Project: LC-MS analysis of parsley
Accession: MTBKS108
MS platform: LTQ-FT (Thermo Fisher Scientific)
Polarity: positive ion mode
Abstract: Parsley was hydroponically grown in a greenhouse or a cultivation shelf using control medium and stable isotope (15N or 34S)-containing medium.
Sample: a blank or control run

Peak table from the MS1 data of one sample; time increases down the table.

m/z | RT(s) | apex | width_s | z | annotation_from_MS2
391.284 | 326 | 2.2e4 | 138 | - |
324.207 | 386 | 1.1e4 | 92 | - |
324.207 | 476 | 1.0e4 | 11 | - |
436.342 | 501 | 1.2e4 | 304 | - |
324.207 | 534 | 1.1e4 | 74 | 1 |
581.569 | 563 | 1.0e4 | 20 | - |
324.207 | 583 | 9.8e3 | 49 | - |
362.926 | 632 | 1.3e4 | 7 | - |
430.913 | 634 | 1.2e4 | 11 | - |
271.188 | 634 | 1.2e4 | 20 | 1 |
498.901 | 634 | 1.1e4 | 9 | - |
294.939 | 634 | 1.1e4 | 13 | - |
634.875 | 634 | 9.7e3 | 9 | - |
391.284 | 735 | 2.0e4 | 382 | - |
360.150 | 778 | 4.9e4 | 13 | 1 |
581.580 | 827 | 1.3e4 | 11 | - |
264.004 | 827 | 1.1e4 | 6 | - |
649.996 | 827 | 1.1e4 | 36 | - |
391.284 | 831 | 1.7e4 | 15 | - |
391.284 | 840 | 2.1e4 | 171 | 1 |
436.342 | 842 | 1.3e4 | 78 | - |
324.207 | 853 | 1.1e4 | 388 | 1 |
304.248 | 899 | 1.0e4 | 303 | - |
391.284 | 1118 | 1.8e4 | 190 | - |
324.207 | 1155 | 1.2e4 | 179 | - |
581.613 | 1157 | 9.9e3 | 16 | - |
391.284 | 1203 | 1.6e4 | 20 | - |
324.207 | 1208 | 1.0e4 | 22 | - |
324.207 | 1221 | 1.2e4 | 136 | - |
324.207 | 1424 | 1.0e4 | 139 | - |
274.006 | 1572 | 1.1e4 | 13 | - |
324.207 | 1689 | 9.7e3 | 14 | - |
391.284 | 1868 | 2.0e4 | 744 | - |
391.284 | 1982 | 2.0e4 | 30 | - |
436.342 | 2032 | 1.0e4 | 640 | - |
324.207 | 2062 | 1.0e4 | 283 | - |
388.254 | 2268 | 1.2e4 | 21 | 1 |
432.280 | 2344 | 1.3e4 | 18 | 1 |
324.207 | 2383 | 9.8e3 | 210 | 1 |
476.306 | 2409 | 1.7e4 | 16 | 1 |
266.232 | 2432 | 1.0e4 | 57 | - |
520.332 | 2469 | 1.6e4 | 16 | 1 |
324.207 | 2498 | 1.0e4 | 16 | 1 |
564.358 | 2521 | 1.4e4 | 16 | 1 |
608.384 | 2570 | 1.5e4 | 14 | 1 |
652.410 | 2613 | 9.8e3 | 18 | 1 |
391.284 | 2640 | 2.2e4 | 725 | - |
249.206 | 2794 | 9.8e3 | 47 | - |
324.207 | 2821 | 1.1e4 | 256 | - |
391.284 | 2871 | 2.2e4 | 199 | - |
391.284 | 2942 | 2.1e4 | 59 | - |
391.284 | 3052 | 2.3e4 | 1324 | - |
224.186 | 3189 | 1.2e4 | 16 | - |
224.186 | 3203 | 1.6e4 | 20 | 1 |
266.232 | 3384 | 1.2e4 | 1146 | - |
249.206 | 3395 | 1.0e4 | 29 | - |
249.206 | 3420 | 9.8e3 | 27 | - |
249.206 | 3553 | 9.9e3 | 38 | - |
266.233 | 3617 | 1.0e4 | 71 | - |
244.191 | 3728 | 1.0e4 | 9 | - | C13H26NO3+
244.191 | 3745 | 6.5e4 | 22 | 1 |
266.232 | 3772 | 1.2e4 | 152 | - |
266.233 | 3826 | 1.2e4 | 411 | 1 |
343.295 | 3913 | 1.5e4 | 13 | 1 |
249.206 | 4040 | 9.7e3 | 16 | 1 |
343.266 | 4166 | 1.1e4 | 36 | 1 |
249.206 | 4166 | 9.7e3 | 38 | 1 |
228.196 | 4217 | 6.0e4 | 35 | 1 |
343.266 | 4250 | 9.8e3 | 38 | - |
249.206 | 4283 | 1.2e4 | 31 | 1 |
343.266 | 4285 | 1.4e4 | 29 | - |
343.266 | 4301 | 1.1e4 | 16 | 1 |
391.284 | 4303 | 1.9e4 | 94 | 1 |
249.206 | 4323 | 1.7e4 | 44 | - |
249.206 | 4343 | 1.7e4 | 14 | - |
343.266 | 4345 | 1.1e4 | 78 | - |
581.555 | 4348 | 1.1e4 | 7 | - |
526.171 | 4348 | 1.1e4 | 9 | - |
649.967 | 4348 | 1.0e4 | 19 | - |
581.539 | 4352 | 1.0e4 | 17 | - |
432.238 | 4358 | 2.5e4 | 38 | 1 |
488.264 | 4358 | 1.7e4 | 25 | 1 |
581.581 | 4358 | 1.5e4 | 14 | - |
526.194 | 4358 | 1.3e4 | 14 | - |
650.000 | 4358 | 1.3e4 | 10 | - |
404.206 | 4360 | 7.8e5 | 27 | 1 |
387.180 | 4360 | 6.5e5 | 25 | 1 |
790.379 | 4360 | 4.2e5 | 23 | 1 |
795.336 | 4360 | 4.5e4 | 27 | 1 |
489.227 | 4360 | 2.0e4 | 16 | 1 |
811.309 | 4362 | 6.6e4 | 27 | 1 |
409.162 | 4362 | 2.9e4 | 50 | - |
285.133 | 4362 | 2.0e4 | 23 | 1 |
526.187 | 4362 | 1.3e4 | 19 | - |
418.223 | 4364 | 3.2e4 | 38 | 1 |
425.136 | 4364 | 2.2e4 | 42 | - |
613.873 | 4364 | 9.8e3 | 39 | - |
266.233 | 4373 | 8.6e4 | 33 | - |
249.206 | 4377 | 6.0e4 | 35 | 1 |
639.258 | 4377 | 4.1e4 | 20 | 1 |
271.188 | 4377 | 1.1e4 | 37 | - |
267.236 | 4379 | 1.2e4 | 31 | - |
253.086 | 4381 | 1.1e6 | 8 | - |
736.646 | 4383 | 1.4e4 | 14 | - |
1381.169 | 4383 | 1.3e4 | 10 | - |
690.609 | 4383 | 1.2e4 | 14 | - |
581.571 | 4385 | 1.9e4 | 24 | - |
286.310 | 4387 | 1.3e4 | 14 | - |
789.275 | 4389 | 1.2e4 | 14 | - |
507.171 | 4391 | 5.6e4 | 6 | - |
255.092 | 4393 | 7.7e4 | 15 | - |
253.080 | 4393 | 6.4e4 | 8 | - |
650.001 | 4393 | 6.2e4 | 25 | - |
613.891 | 4393 | 4.3e4 | 31 | - |
690.625 | 4393 | 3.7e4 | 29 | - |
254.086 | 4393 | 2.4e4 | 10 | - |
394.651 | 4393 | 1.5e4 | 15 | - |
777.215 | 4393 | 1.3e4 | 10 | - |
254.091 | 4393 | 1.3e4 | 25 | - |
561.196 | 4395 | 4.3e4 | 29 | - |
442.016 | 4395 | 3.3e4 | 15 | - |
552.516 | 4395 | 3.3e4 | 19 | - |
845.080 | 4395 | 2.9e4 | 27 | - |
1227.762 | 4395 | 2.5e4 | 15 | - |
920.835 | 4395 | 2.4e4 | 17 | - |
381.048 | 4395 | 2.3e4 | 17 | - |
841.126 | 4395 | 2.1e4 | 29 | - |
671.963 | 4395 | 1.9e4 | 27 | - |
526.217 | 4395 | 1.8e4 | 13 | - |
480.170 | 4395 | 1.5e4 | 13 | - |
341.250 | 4395 | 1.2e4 | 27 | - |
442.025 | 4395 | 1.0e4 | 19 | - |
581.592 | 4396 | 7.9e4 | 11 | - |
843.098 | 4396 | 7.8e4 | 27 | - |
526.206 | 4396 | 7.3e4 | 17 | - |
964.829 | 4396 | 6.7e4 | 29 | - |
562.953 | 4396 | 6.6e4 | 27 | - |
650.011 | 4396 | 6.4e4 | 15 | - |
750.206 | 4396 | 6.0e4 | 27 | - |
967.425 | 4396 | 5.8e4 | 29 | - |
962.246 | 4396 | 5.5e4 | 29 | - |
613.903 | 4396 | 5.4e4 | 11 | - |
480.450 | 4396 | 5.3e4 | 17 | - |
748.644 | 4396 | 4.9e4 | 27 | - |
736.678 | 4396 | 4.7e4 | 11 | - |
690.636 | 4396 | 4.6e4 | 17 | - |
519.213 | 4396 | 4.6e4 | 27 | 1 |
747.088 | 4396 | 4.5e4 | 27 | - |
677.025 | 4396 | 4.4e4 | 27 | - |
481.134 | 4396 | 4.4e4 | 27 | - |
562.073 | 4396 | 4.1e4 | 27 | - |
673.221 | 4396 | 3.9e4 | 25 | - |
518.838 | 4396 | 3.5e4 | 29 | - |
518.464 | 4396 | 3.3e4 | 27 | - |
675.752 | 4396 | 3.3e4 | 27 | - |
442.011 | 4396 | 3.1e4 | 21 | - |
563.836 | 4396 | 3.0e4 | 29 | - |
613.693 | 4396 | 2.9e4 | 23 | - |
674.484 | 4396 | 2.8e4 | 27 | - |
581.606 | 4396 | 2.8e4 | 13 | - |
559.449 | 4396 | 2.7e4 | 25 | - |
409.272 | 4396 | 2.7e4 | 15 | - |
409.267 | 4396 | 2.3e4 | 29 | - |
482.425 | 4396 | 2.1e4 | 25 | - |
844.088 | 4396 | 2.0e4 | 27 | - |
425.013 | 4396 | 1.9e4 | 15 | - |
613.917 | 4396 | 1.8e4 | 19 | - |
480.456 | 4396 | 1.8e4 | 19 | - |
650.029 | 4396 | 1.7e4 | 21 | - |
518.090 | 4396 | 1.6e4 | 31 | - |
451.072 | 4396 | 1.5e4 | 13 | - |
581.616 | 4396 | 1.5e4 | 14 | - |
613.926 | 4396 | 1.5e4 | 15 | - |
508.173 | 4396 | 1.3e4 | 16 | - |
253.093 | 4396 | 1.3e4 | 21 | - |
327.271 | 4396 | 1.3e4 | 33 | - |
356.466 | 4396 | 1.2e4 | 11 | - |
581.562 | 4398 | 6.9e4 | 13 | - |
614.742 | 4398 | 6.1e4 | 27 | - |
612.647 | 4398 | 5.7e4 | 27 | - |
517.717 | 4398 | 5.1e4 | 27 | - |
560.321 | 4398 | 4.8e4 | 27 | - |
266.233 | 4398 | 3.7e4 | 14 | - |
1343.881 | 4398 | 2.7e4 | 29 | - |
483.074 | 4398 | 2.5e4 | 27 | - |
479.850 | 4398 | 2.4e4 | 29 | - |
505.141 | 4398 | 1.9e4 | 18 | - |
751.775 | 4398 | 1.9e4 | 33 | - |
611.604 | 4398 | 1.8e4 | 25 | - |
1118.868 | 4398 | 1.6e4 | 25 | - |
254.277 | 4398 | 1.3e4 | 19 | - |
254.275 | 4398 | 1.2e4 | 19 | - |
253.077 | 4398 | 1.2e4 | 18 | - |
254.092 | 4398 | 1.2e4 | 27 | - |
251.903 | 4398 | 1.0e4 | 21 | - |
253.094 | 4398 | 1.0e4 | 23 | - |
253.086 | 4400 | 1.1e7 | 25 | 1 |
505.164 | 4400 | 2.6e6 | 19 | 1 |
526.201 | 4400 | 7.0e4 | 23 | - |
1381.223 | 4400 | 5.7e4 | 15 | - |
